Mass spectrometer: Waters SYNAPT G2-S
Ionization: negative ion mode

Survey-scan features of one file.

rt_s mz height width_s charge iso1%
61 254.917 3.6e2 28 - -
62 322.845 3.0e2 17 - -
64 270.828 3.5e2 5 - -
75 218.996 2.9e2 7 - -
77 316.887 3.0e2 10 - -
94 235.927 4.3e2 4 - -
96 631.182 2.6e2 5 - -
96 101.940 2.5e2 11 - -
98 239.903 3.4e2 15 - -
99 178.051 2.6e2 13 - -
106 320.936 4.0e2 16 - -
107 295.130 2.7e2 13 - -
109 218.997 7.0e2 15 - -
109 258.991 3.1e2 21 - -
114 204.980 4.6e2 11 - -
117 283.987 2.4e2 6 - -
120 311.045 3.1e2 6 - -
120 525.036 3.0e2 9 - -
129 541.032 3.4e2 8 - -
132 248.900 3.0e2 13 - -
134 239.903 3.2e2 14 - -
138 248.898 2.7e2 14 - -
141 525.036 3.5e2 7 - -
148 186.114 6.5e2 5 - -
153 116.928 3.7e2 11 - -
154 218.999 2.7e2 13 - -
164 173.081 5.7e2 7 - -
164 195.063 3.4e2 5 - -
167 631.184 2.4e2 18 - -
170 189.040 2.4e2 8 - -
171 411.979 3.4e2 15 - -
175 116.930 2.8e2 12 - -
193 209.029 2.6e2 6 - -
196 199.996 2.8e2 7 - -
205 218.999 3.8e2 13 - -
205 186.929 3.3e2 10 - -
215 304.914 5.2e2 109 - -
217 411.982 2.6e2 10 - -
218 218.996 4.3e2 28 - -
218 204.981 3.4e2 41 - -
222 235.927 3.4e2 10 - -
231 411.978 3.2e2 7 - -
241 187.098 2.6e3 6 1 14
241 209.080 1.2e3 5 - -
241 125.097 7.5e2 5 - -
241 271.051 2.7e2 6 - -
249 218.999 3.6e2 9 - -
251 258.992 2.5e2 16 - -
257 213.963 2.9e2 13 - -
279 112.985 3.3e2 17 - -
282 180.912 2.7e2 5 - -
283 189.040 3.7e2 11 - -
291 130.966 1.6e3 263 - -
291 199.996 3.2e2 8 - -
295 174.956 3.2e3 267 1 6
295 212.983 2.5e2 15 - -
299 239.903 3.3e2 30 - -
301 151.012 2.6e2 8 - -
304 242.943 3.6e2 48 - -
305 204.982 3.2e2 7 - -
311 146.961 6.8e2 15 - -
312 242.945 5.5e2 7 - -
314 235.926 2.8e2 33 - -
327 145.930 6.0e2 13 - -
327 151.922 2.7e2 4 - -
328 112.985 3.3e2 4 - -
334 101.940 3.2e2 4 - -
338 320.936 2.7e2 19 - -
350 204.981 3.5e2 29 - -
351 258.992 3.3e2 23 - -
355 112.986 3.8e2 7 - -
358 189.039 3.5e2 28 - -
358 529.064 3.2e2 9 - -
359 411.978 4.8e2 11 - -
361 529.070 2.9e2 12 - -
362 218.996 5.3e2 21 - -
362 199.996 3.9e2 22 - -
362 187.097 3.8e2 11 - -
365 434.727 2.2e3 4 3 45
365 434.863 2.1e3 3 2 34
365 435.100 2.0e3 5 - -
365 434.984 2.0e3 6 - -
365 434.900 2.0e3 7 - -
365 435.011 1.7e3 5 - -
365 435.024 1.6e3 6 - -
365 434.876 1.5e3 7 - -
365 684.627 1.2e3 4 - -
365 437.621 8.9e2 8 - -
365 684.379 8.8e2 6 2 121
366 438.587 2.2e3 8 3 88
366 434.819 2.2e3 4 - -
366 434.921 1.8e3 8 - -
366 438.676 1.4e3 11 - -
366 684.762 1.4e3 8 - -
366 434.798 1.3e3 7 - -
366 437.690 9.8e2 9 - -
366 440.445 9.3e2 13 - -
366 908.366 7.0e2 10 - -
366 435.311 6.8e2 6 - -
366 908.663 5.2e2 14 - -
